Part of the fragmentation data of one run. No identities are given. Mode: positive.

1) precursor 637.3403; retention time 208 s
284.294[53]|341.264[9]|353.183[10]|367.280[100]|532.269[17]|559.467[11]|577.338[11]|577.428[10]|577.479[17]|581.270[8]

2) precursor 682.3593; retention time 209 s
284.294[13]|353.184[7]|367.279[20]|532.273[4]|559.464[3]|577.332[3]|577.477[5]|581.274[10]|637.325[100]|682.358[98]

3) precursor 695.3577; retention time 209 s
59.062[11]|284.294[5]|353.184[5]|367.279[7]|525.213[2]|577.476[4]|581.272[9]|637.333[74]|682.360[100]|695.358[57]

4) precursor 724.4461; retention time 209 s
88.112[7]|284.294[2]|367.280[5]|532.277[2]|577.483[3]|580.537[3]|581.274[8]|637.336[54]|682.363[76]|695.357[100]

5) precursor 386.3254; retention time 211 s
145.106[4]|251.121[6]|341.267[4]|362.086[8]|363.249[70]|379.373[8]|383.200[5]|383.302[6]|383.330[100]|383.388[4]

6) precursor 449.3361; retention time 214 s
59.062[100]|149.022[68]|167.033[16]|191.069[7]|209.080[9]|279.158[15]|390.042[3]|391.283[75]|436.341[57]|449.336[17]

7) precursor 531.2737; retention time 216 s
117.069[4]|119.085[100]|133.064[20]|229.124[3]|261.111[5]|334.308[3]|384.325[4]|429.235[29]|429.273[2]|531.275[28]

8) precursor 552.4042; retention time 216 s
119.083[12]|133.065[26]|184.073[13]|397.204[10]|429.237[28]|429.302[13]|531.272[100]|531.314[9]|531.371[8]|552.400[58]

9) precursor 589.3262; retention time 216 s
59.062[71]|133.064[8]|184.072[19]|397.193[9]|429.238[24]|531.267[36]|531.452[19]|534.394[8]|552.396[100]|589.322[44]

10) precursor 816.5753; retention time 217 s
184.072[19]|589.321[1]|690.474[1]|772.544[22]|790.554[100]|798.559[5]

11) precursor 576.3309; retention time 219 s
119.085[25]|133.065[10]|275.272[10]|279.232[9]|293.283[12]|310.309[100]|355.248[9]|531.272[49]|559.468[15]|576.330[28]

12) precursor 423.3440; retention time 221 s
298.310[16]|301.142[5]|383.301[2]|383.326[5]|413.265[100]|423.343[26]

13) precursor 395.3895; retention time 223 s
249.258[2]|267.267[14]|285.280[4]|341.304[100]|359.315[46]|376.343[7]

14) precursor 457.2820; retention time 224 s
149.023[74]|167.034[16]|279.158[15]|341.233[11]|341.305[54]|359.246[7]|359.315[31]|391.283[82]|436.340[100]|457.283[18]

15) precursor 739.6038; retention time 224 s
149.022[2]|341.234[3]|341.303[6]|359.316[3]|381.297[100]|391.284[10]|436.341[12]|457.284[5]|457.357[2]|739.601[8]

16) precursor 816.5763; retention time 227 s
184.072[19]|381.296[39]|716.485[1]|780.542[3]|798.558[21]|816.570[100]

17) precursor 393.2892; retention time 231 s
149.023[30]|150.026[26]|151.027[19]|167.034[4]|168.035[4]|219.055[5]|237.065[4]|279.093[10]|310.310[100]|393.287[10]

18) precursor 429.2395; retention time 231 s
149.022[45]|150.026[40]|151.028[26]|167.033[8]|168.038[7]|219.058[10]|279.092[11]|310.310[100]|393.292[28]|429.237[16]

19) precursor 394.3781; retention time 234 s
59.062[34]|150.026[2]|151.027[4]|301.290[3]|319.298[10]|336.326[16]|341.092[7]|358.307[100]|358.360[3]|394.377[3]

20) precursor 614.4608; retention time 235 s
133.064[5]|177.090[58]|319.297[8]|336.325[20]|341.093[10]|358.307[100]|394.291[5]|394.376[12]|415.231[5]|614.462[72]

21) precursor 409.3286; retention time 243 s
57.073[4]|149.023[100]|150.026[49]|167.033[14]|168.036[7]|191.070[2]|279.157[3]|280.163[4]|392.287[35]|409.328[26]

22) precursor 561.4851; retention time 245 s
156.136[2]|174.147[7]|280.158[1]|297.278[24]|392.285[11]|409.327[9]|430.237[6]|430.387[100]|525.459[2]|561.483[16]

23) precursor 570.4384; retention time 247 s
133.064[6]|177.090[46]|237.230[6]|371.204[6]|405.417[100]|489.461[6]|517.457[5]|535.468[4]|553.483[6]|570.435[42]

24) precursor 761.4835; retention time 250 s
179.105[5]|184.072[6]|219.174[100]|256.262[7]|326.341[69]|436.343[2]|688.388[3]|743.537[11]|744.455[7]|761.483[81]

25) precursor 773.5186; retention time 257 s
184.072[5]|219.175[1]|314.112[1]|416.370[1]|750.441[69]|755.545[5]|766.416[100]|766.554[1]|773.516[67]

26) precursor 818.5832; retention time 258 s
184.072[25]|750.441[14]|755.532[2]|766.416[22]|768.550[3]|773.516[26]|786.515[19]|786.596[9]|800.577[21]|818.587[100]

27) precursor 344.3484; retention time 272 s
149.131[1]|212.198[2]|303.303[12]|305.309[3]|321.315[17]|323.319[3]|327.075[4]|338.341[100]|340.347[31]|344.349[70]

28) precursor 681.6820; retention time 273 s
184.072[18]|343.349[2]|344.349[100]|360.322[3]|621.308[1]|673.525[61]|681.681[24]

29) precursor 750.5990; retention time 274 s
301.141[2]|343.347[2]|344.349[96]|360.322[3]|413.265[100]|621.306[2]|673.525[28]|681.365[2]|681.681[26]|750.596[18]

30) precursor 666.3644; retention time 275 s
271.205[2]|279.114[2]|335.177[3]|361.096[2]|417.158[23]|433.152[2]|509.184[6]|565.244[5]|621.310[67]|666.367[100]

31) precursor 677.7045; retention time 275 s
304.307[4]|321.315[5]|322.318[10]|323.321[4]|338.341[50]|339.345[100]|340.349[51]|509.183[4]|621.309[42]|666.367[55]

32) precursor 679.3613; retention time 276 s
59.063[11]|322.318[2]|323.322[1]|338.342[10]|339.345[19]|340.349[11]|621.308[2]|666.367[3]|677.680[20]|679.362[100]

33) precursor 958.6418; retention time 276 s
335.177[1]|338.341[1]|509.185[5]|565.247[7]|621.310[100]|679.363[11]|958.644[55]

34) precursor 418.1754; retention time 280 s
147.118[4]|148.119[6]|272.204[4]|280.120[4]|304.306[8]|322.316[13]|336.176[6]|339.346[100]|383.328[13]|383.393[6]

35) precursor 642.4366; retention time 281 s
223.052[22]|271.205[12]|279.114[21]|335.177[11]|397.057[9]|433.152[6]|453.122[45]|509.184[100]|565.245[27]|621.307[62]

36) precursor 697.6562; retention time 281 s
184.072[3]|303.303[5]|321.315[9]|338.341[69]|360.323[24]|643.290[100]|675.529[5]|675.675[23]|697.651[2]

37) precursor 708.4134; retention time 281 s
88.114[19]|321.313[1]|338.341[8]|360.322[6]|643.289[18]|675.532[1]|675.672[4]|697.651[1]|708.412[100]

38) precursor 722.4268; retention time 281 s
102.129[14]|338.340[3]|360.324[2]|621.307[14]|643.289[10]|675.670[3]|708.411[100]|722.426[46]

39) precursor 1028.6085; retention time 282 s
184.073[15]|391.283[1]|509.183[1]|565.241[2]|621.308[41]|638.333[19]|708.410[5]|722.424[4]|772.545[100]|1028.606[5]

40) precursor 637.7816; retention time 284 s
215.142[1]|223.051[4]|271.205[4]|279.114[5]|335.176[6]|397.059[2]|453.121[9]|509.183[33]|565.246[22]|621.306[100]

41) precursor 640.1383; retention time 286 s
280.117[3]|336.180[3]|454.125[5]|455.128[5]|510.188[16]|511.191[26]|566.250[8]|567.253[26]|622.313[15]|623.314[100]

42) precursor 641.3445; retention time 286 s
455.127[3]|456.129[2]|510.187[4]|511.190[12]|512.193[11]|567.252[6]|568.255[10]|623.316[13]|624.318[100]|641.345[14]

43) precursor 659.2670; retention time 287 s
455.126[4]|456.128[3]|511.190[12]|512.192[16]|567.251[4]|568.255[14]|623.311[6]|624.317[100]|641.343[13]|659.263[64]

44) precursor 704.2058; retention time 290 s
184.072[4]|355.068[5]|357.066[6]|371.099[6]|373.097[8]|431.085[5]|447.115[6]|643.287[10]|644.291[100]|704.208[27]

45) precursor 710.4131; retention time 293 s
88.113[9]|223.051[15]|271.203[8]|279.112[17]|397.057[8]|453.119[36]|509.181[75]|565.244[18]|621.305[42]|710.416[100]

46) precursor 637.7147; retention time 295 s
223.051[3]|271.204[2]|279.113[3]|335.176[4]|453.121[6]|509.183[22]|565.245[15]|621.308[100]

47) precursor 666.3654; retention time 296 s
271.205[1]|279.113[1]|335.176[1]|433.153[1]|453.122[1]|509.184[6]|565.247[5]|621.310[74]|643.291[28]|666.367[100]

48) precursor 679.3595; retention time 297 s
59.063[9]|433.153[1]|453.120[1]|509.184[3]|565.247[2]|621.309[20]|643.295[1]|666.367[17]|677.193[1]|679.363[100]

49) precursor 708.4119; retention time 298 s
88.113[14]|621.309[1]|623.316[2]|679.362[11]|683.462[4]|708.414[100]

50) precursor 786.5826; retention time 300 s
184.072[31]|185.074[1]|391.282[9]|419.314[1]|436.341[10]|478.388[15]|478.447[1]|768.584[31]|769.533[1]|786.587[100]

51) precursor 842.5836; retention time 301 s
184.073[28]|391.283[3]|436.341[3]|478.389[5]|672.453[2]|768.585[29]|786.590[100]|806.563[2]|824.577[10]|842.585[89]

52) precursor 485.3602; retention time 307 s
149.023[14]|167.033[4]|174.149[8]|209.080[4]|279.159[6]|325.307[10]|391.284[23]|445.364[16]|458.419[61]|485.359[100]

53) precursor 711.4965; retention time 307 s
59.063[4]|174.149[2]|209.079[2]|279.154[3]|325.307[5]|391.282[11]|445.361[7]|458.419[32]|485.357[100]|711.493[17]

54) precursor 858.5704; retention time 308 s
59.063[6]|184.072[26]|458.418[6]|485.359[19]|711.424[2]|711.495[13]|717.551[37]|756.550[14]|774.559[100]|858.570[85]

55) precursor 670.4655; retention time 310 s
119.087[14]|177.088[18]|239.237[8]|393.339[12]|429.371[58]|449.339[7]|461.353[9]|461.402[100]|478.385[41]|670.470[11]

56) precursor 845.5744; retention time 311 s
184.072[33]|219.173[2]|413.265[5]|657.536[2]|675.539[77]|754.578[2]|768.582[33]|772.546[45]|786.592[100]|845.579[62]

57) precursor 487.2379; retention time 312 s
149.022[56]|167.032[13]|191.066[4]|279.159[7]|301.141[8]|361.098[5]|391.284[42]|413.265[100]|417.158[17]|436.343[46]

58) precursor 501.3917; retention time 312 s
149.024[31]|167.035[10]|301.137[9]|391.282[25]|413.267[100]|417.158[24]|436.341[40]|487.232[16]|487.345[11]|501.392[26]

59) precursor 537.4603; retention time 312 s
59.062[9]|149.023[24]|301.143[9]|391.283[36]|413.269[100]|413.293[11]|417.162[26]|436.337[52]|501.385[8]|501.399[17]

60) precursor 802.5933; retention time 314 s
184.073[18]|698.526[1]|758.565[6]|784.581[100]|802.592[58]

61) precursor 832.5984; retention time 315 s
184.072[3]|641.508[15]|649.514[1]|765.499[23]|773.503[3]|784.582[2]|806.564[14]|810.602[2]|824.505[2]|824.575[100]

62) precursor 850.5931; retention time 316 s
184.072[20]|641.508[5]|665.508[10]|765.499[8]|789.499[15]|806.569[6]|824.573[44]|832.582[78]|848.574[81]|850.591[100]

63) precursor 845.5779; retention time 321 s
639.492[8]|701.554[15]|763.488[12]|800.576[100]|804.551[7]|822.498[31]|822.556[56]|838.478[10]|838.551[7]|845.571[88]

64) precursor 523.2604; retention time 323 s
131.048[1]|131.084[3]|159.020[2]|159.080[16]|215.081[3]|253.121[1]|339.271[1]|340.356[100]|400.408[2]|523.256[16]

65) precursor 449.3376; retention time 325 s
59.062[53]|149.023[7]|151.075[10]|167.070[19]|207.101[9]|366.373[24]|429.378[5]|431.351[100]|447.351[7]|449.335[4]

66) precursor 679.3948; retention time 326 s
59.062[12]|184.073[100]|185.076[9]|340.356[8]|431.350[3]|519.362[4]|621.344[33]|653.437[99]|670.465[34]|679.394[62]

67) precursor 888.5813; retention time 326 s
385.292[2]|515.461[5]|639.449[7]|653.438[30]|670.465[2]|678.504[13]|679.385[11]|679.508[12]|698.501[100]|888.578[12]

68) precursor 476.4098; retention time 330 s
151.075[2]|167.070[9]|207.100[1]|413.262[2]|429.371[20]|431.351[60]|453.334[15]|461.397[2]|469.364[100]|476.409[4]

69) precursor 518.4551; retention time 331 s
88.113[24]|429.368[53]|431.351[100]|433.364[8]|469.321[7]|469.364[100]|478.389[7]|492.403[12]|492.437[26]|518.455[29]

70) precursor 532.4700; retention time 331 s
429.371[54]|431.351[88]|433.353[13]|447.350[12]|453.328[13]|469.362[100]|478.382[10]|492.405[9]|492.433[37]|518.460[47]

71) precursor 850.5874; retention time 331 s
184.072[32]|667.520[3]|683.546[2]|689.552[3]|701.555[100]|754.536[64]|790.512[1]|791.516[6]|832.584[18]|850.589[68]

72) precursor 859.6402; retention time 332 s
184.073[20]|413.265[45]|469.366[6]|667.522[10]|701.555[88]|754.536[61]|791.516[14]|832.581[29]|850.590[100]|859.640[18]

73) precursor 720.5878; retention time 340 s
184.073[31]|185.075[2]|488.472[1]|528.474[14]|652.462[23]|671.545[2]|689.555[100]|702.546[1]|709.266[1]|711.536[82]

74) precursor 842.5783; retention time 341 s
59.064[7]|754.535[1]|755.541[1]|780.547[4]|806.507[25]|822.481[22]|839.875[1]|842.576[100]

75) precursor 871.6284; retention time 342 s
88.113[11]|184.073[5]|577.516[18]|806.501[11]|822.478[9]|836.609[14]|837.543[2]|842.574[100]|854.593[28]|871.622[46]

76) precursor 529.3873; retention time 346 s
137.096[8]|149.106[2]|163.122[9]|165.086[19]|191.111[6]|205.125[2]|429.377[72]|469.365[100]|529.392[39]

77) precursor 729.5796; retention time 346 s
184.073[34]|185.077[3]|469.365[2]|697.568[2]|704.522[9]|704.575[12]|715.572[100]|729.581[19]

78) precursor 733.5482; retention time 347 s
184.073[43]|185.076[10]|186.077[6]|704.520[8]|704.573[13]|715.572[100]|729.518[6]|729.580[42]|730.536[14]|733.542[75]

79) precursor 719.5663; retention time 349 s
124.999[1]|184.073[65]|185.076[3]|186.079[1]|557.532[1]|692.519[55]|701.556[1]|719.568[100]

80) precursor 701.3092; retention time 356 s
137.060[14]|139.074[86]|151.070[12]|163.152[17]|165.055[17]|184.072[100]|307.298[40]|417.375[15]|445.368[81]|445.396[14]

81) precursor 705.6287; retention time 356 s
124.999[2]|184.073[100]|185.075[19]|186.077[8]|687.565[2]|703.315[2]|703.570[4]

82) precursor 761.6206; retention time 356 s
184.072[46]|185.076[3]|186.078[2]|542.489[19]|666.480[33]|703.572[98]|705.579[18]|725.553[100]|759.562[54]|761.621[12]

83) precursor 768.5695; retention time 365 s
184.073[100]|579.533[2]|750.536[4]|756.551[78]|766.089[2]

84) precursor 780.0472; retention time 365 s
124.999[1]|184.073[100]|756.547[3]|768.550[55]|778.049[2]

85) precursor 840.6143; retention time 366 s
184.072[26]|782.565[100]|822.628[2]|840.617[15]

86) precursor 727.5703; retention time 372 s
184.072[20]|542.486[5]|544.501[3]|666.481[8]|668.494[4]|705.585[100]|725.551[30]|727.567[20]

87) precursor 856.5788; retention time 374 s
184.073[7]|355.069[3]|371.100[3]|623.497[2]|645.484[19]|769.473[20]|806.564[18]|828.545[100]|850.247[8]|856.580[29]

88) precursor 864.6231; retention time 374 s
184.073[13]|645.483[3]|769.472[4]|806.567[100]|828.548[18]|850.246[1]|856.580[9]|864.619[18]

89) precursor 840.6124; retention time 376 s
184.073[36]|732.551[49]|782.567[100]|822.628[2]|840.619[22]

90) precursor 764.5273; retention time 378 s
184.072[6]|579.532[22]|623.501[100]|755.600[8]|764.526[98]

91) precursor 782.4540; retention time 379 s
86.097[4]|124.999[9]|184.072[100]|184.862[6]|184.958[9]|185.064[9]|185.166[7]|496.336[9]|526.325[4]|780.060[29]

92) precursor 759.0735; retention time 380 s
86.097[4]|124.999[9]|184.073[100]|184.960[4]|185.075[19]|496.336[2]|756.132[4]|757.134[6]

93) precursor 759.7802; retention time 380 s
86.097[2]|124.999[6]|184.072[100]|184.849[2]|184.864[1]|184.959[4]|185.075[31]|496.336[2]|497.340[2]|757.137[13]

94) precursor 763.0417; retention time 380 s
125.000[4]|184.073[100]|185.076[20]|497.349[1]|759.568[52]

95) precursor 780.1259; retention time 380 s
184.072[69]|185.075[9]|597.482[5]|626.505[3]|721.475[6]|758.566[52]|759.570[100]|760.570[10]|762.578[8]|767.573[46]

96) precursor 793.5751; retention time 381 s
184.073[22]|185.076[6]|186.077[4]|782.566[4]|783.570[1]|784.570[3]|785.576[100]

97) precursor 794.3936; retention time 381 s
184.072[34]|185.075[3]|605.546[3]|745.471[2]|758.562[2]|780.546[3]|782.563[15]|783.568[7]|784.572[4]|785.575[100]

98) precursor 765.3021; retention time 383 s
125.000[4]|184.073[100]|478.327[2]|496.336[4]|575.501[2]|579.532[5]|580.533[13]|623.503[3]|624.501[21]|758.564[38]

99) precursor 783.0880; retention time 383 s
86.097[2]|124.999[4]|184.072[100]|185.075[12]|496.335[1]|624.502[2]|758.562[1]|765.530[3]|780.060[2]|781.057[3]

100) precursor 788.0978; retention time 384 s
125.000[3]|184.072[77]|185.075[8]|782.565[34]|783.564[100]

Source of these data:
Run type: pooled QC
Data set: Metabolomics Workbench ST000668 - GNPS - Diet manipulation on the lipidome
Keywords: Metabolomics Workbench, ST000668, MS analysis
